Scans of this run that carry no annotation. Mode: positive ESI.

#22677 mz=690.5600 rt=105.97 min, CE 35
382.219 [22]
455.930 [32]
487.514 [56]
532.392 [24]
539.884 [25]
573.371 [100]
598.147 [49]
599.693 [76]
611.340 [30]
616.545 [69]
617.371 [40]
625.678 [82]
644.156 [25]
647.821 [34]
660.910 [19]
670.788 [25]

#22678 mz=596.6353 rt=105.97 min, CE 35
201.111 [14]
408.878 [5]
409.859 [8]
468.934 [11]
492.232 [13]
503.046 [29]
506.874 [83]
507.809 [7]
523.081 [21]
523.948 [100]
525.291 [45]
540.245 [15]
564.658 [10]
577.728 [30]

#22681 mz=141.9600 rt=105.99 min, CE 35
97.840 [100]
113.800 [7]

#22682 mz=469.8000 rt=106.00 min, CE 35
364.138 [26]
380.311 [32]
410.167 [43]
410.893 [55]
425.867 [39]
428.786 [19]
429.882 [64]
433.412 [73]
444.456 [13]
449.811 [17]
450.532 [25]
452.301 [100]
456.952 [57]
460.729 [15]

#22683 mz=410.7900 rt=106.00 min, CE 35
320.872 [100]
338.770 [2]
349.779 [11]
367.899 [7]
370.335 [5]
383.365 [3]
388.709 [4]
391.109 [3]
396.123 [4]
397.245 [5]
398.372 [6]
402.021 [8]

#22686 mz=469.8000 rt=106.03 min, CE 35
340.940 [18]
379.770 [9]
424.037 [21]
441.830 [19]
448.833 [8]
449.890 [17]
452.141 [8]
456.755 [100]
460.446 [30]
464.414 [33]
465.413 [37]

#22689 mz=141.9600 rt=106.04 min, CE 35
97.861 [100]
113.900 [6]

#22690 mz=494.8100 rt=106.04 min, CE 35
251.117 [6]
322.149 [10]
364.874 [7]
365.952 [13]
390.896 [3]
404.817 [19]
406.047 [4]
421.214 [22]
432.989 [6]
441.197 [16]
448.756 [10]
449.529 [26]
453.765 [100]
457.560 [27]
471.477 [10]
476.801 [8]
477.454 [14]
480.392 [46]
485.876 [30]

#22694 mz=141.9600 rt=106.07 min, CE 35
97.805 [100]
113.931 [4]

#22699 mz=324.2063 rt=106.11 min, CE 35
268.232 [100]

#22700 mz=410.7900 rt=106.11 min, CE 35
278.984 [2]
320.887 [100]
322.045 [3]
349.822 [14]
352.428 [5]
370.270 [4]
382.339 [5]
386.416 [5]
389.138 [2]
390.234 [2]
397.405 [6]
399.108 [2]
405.773 [4]

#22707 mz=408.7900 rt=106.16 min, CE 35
205.115 [2]
318.897 [100]
347.076 [2]
356.005 [3]
361.697 [3]
364.180 [6]
365.139 [6]
373.447 [4]
386.474 [2]
395.021 [3]
400.198 [6]

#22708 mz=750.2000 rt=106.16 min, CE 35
254.677 [100]
271.627 [79]
378.086 [63]

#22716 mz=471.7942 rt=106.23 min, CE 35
301.968 [6]
342.872 [5]
359.265 [3]
374.333 [3]
412.044 [3]
426.281 [6]
427.287 [11]
430.348 [33]
431.116 [5]
431.806 [6]
434.397 [6]
435.233 [7]
435.899 [12]
441.131 [28]
444.761 [3]
449.300 [6]
451.388 [14]
452.023 [11]
453.733 [100]
454.341 [2]
457.728 [36]
462.202 [9]
462.896 [22]
466.061 [12]
467.078 [31]
468.250 [11]

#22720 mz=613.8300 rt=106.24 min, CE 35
362.398 [44]
440.711 [8]
451.761 [8]
493.750 [74]
507.352 [34]
523.896 [100]
539.923 [27]
541.414 [33]
569.284 [6]
577.545 [48]
584.482 [42]
585.530 [22]
588.658 [47]
601.361 [59]
605.427 [71]
606.718 [39]

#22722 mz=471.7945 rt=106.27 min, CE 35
218.049 [9]
309.331 [26]
342.903 [23]
370.012 [18]
373.937 [29]
384.162 [100]
389.879 [36]
406.267 [26]
425.891 [36]
430.284 [35]
431.695 [30]
435.389 [45]
441.105 [45]
444.117 [39]
448.544 [68]
451.813 [23]
453.496 [87]
454.316 [17]
459.662 [73]
463.015 [28]

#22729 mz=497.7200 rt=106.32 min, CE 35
349.158 [12]
367.975 [10]
392.435 [14]
438.258 [6]
460.260 [50]
461.448 [59]
470.465 [26]
472.944 [12]
474.554 [100]
475.274 [19]
476.296 [20]
477.430 [13]
479.874 [26]
483.936 [39]
488.174 [99]
493.877 [23]

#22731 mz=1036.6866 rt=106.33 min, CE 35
747.406 [100]
981.893 [51]

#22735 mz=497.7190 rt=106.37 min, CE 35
406.851 [78]
451.006 [41]
477.241 [100]

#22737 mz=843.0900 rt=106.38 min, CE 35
471.084 [60]
580.898 [37]
768.632 [40]
783.524 [20]
796.416 [48]
803.434 [79]
805.358 [100]
837.269 [50]

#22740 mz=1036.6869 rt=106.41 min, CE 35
383.739 [100]
474.774 [38]

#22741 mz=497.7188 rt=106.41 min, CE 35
421.040 [8]
451.123 [24]
475.357 [60]
479.494 [25]
483.246 [30]
483.920 [100]
489.128 [39]
490.426 [61]
497.716 [38]

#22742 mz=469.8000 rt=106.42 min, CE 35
184.098 [13]
283.720 [9]
423.822 [72]
429.962 [8]
432.990 [19]
433.910 [63]
434.970 [7]
440.379 [5]
441.340 [47]
443.791 [22]
448.702 [13]
451.031 [32]
452.170 [27]
455.231 [69]
460.699 [100]

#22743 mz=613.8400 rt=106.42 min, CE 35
521.337 [10]
541.389 [100]
551.813 [40]
569.106 [59]
576.912 [21]

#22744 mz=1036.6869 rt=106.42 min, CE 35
615.175 [100]
965.689 [46]

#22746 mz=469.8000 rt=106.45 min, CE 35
155.893 [57]
313.867 [57]
377.991 [11]
411.271 [67]
432.097 [57]
433.852 [40]
442.434 [63]
447.520 [53]
449.705 [92]
452.169 [100]
454.045 [14]
460.421 [21]
461.046 [42]
464.008 [81]

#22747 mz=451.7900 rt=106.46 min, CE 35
361.900 [100]
378.134 [16]
393.746 [6]
407.048 [68]
442.120 [19]
444.862 [53]

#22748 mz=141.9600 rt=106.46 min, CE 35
110.045 [21]
113.993 [100]
114.912 [41]
116.026 [62]
123.879 [26]

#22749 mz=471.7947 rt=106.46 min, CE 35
400.926 [100]

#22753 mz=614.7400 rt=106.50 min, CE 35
337.631 [100]
522.090 [27]
568.998 [32]

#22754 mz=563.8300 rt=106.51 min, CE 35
518.427 [46]
524.252 [100]

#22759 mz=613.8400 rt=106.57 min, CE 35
541.069 [13]
598.790 [100]

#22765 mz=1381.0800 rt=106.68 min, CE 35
1161.702 [100]
1293.611 [48]

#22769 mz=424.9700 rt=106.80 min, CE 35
343.617 [100]

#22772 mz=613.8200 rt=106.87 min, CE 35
195.639 [15]
391.909 [100]

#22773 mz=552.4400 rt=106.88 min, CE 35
272.568 [100]
418.590 [63]
512.009 [81]

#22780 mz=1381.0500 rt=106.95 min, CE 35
1118.905 [100]

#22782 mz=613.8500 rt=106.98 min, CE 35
248.296 [100]

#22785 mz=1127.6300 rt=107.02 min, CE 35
408.981 [59]
713.716 [100]
816.244 [35]

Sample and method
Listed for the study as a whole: food metagenome, blank sample
Instrument: LTQ-FT (Thermo Fisher Scientific)
Run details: food: Natto; organism: food metagenome
Dataset: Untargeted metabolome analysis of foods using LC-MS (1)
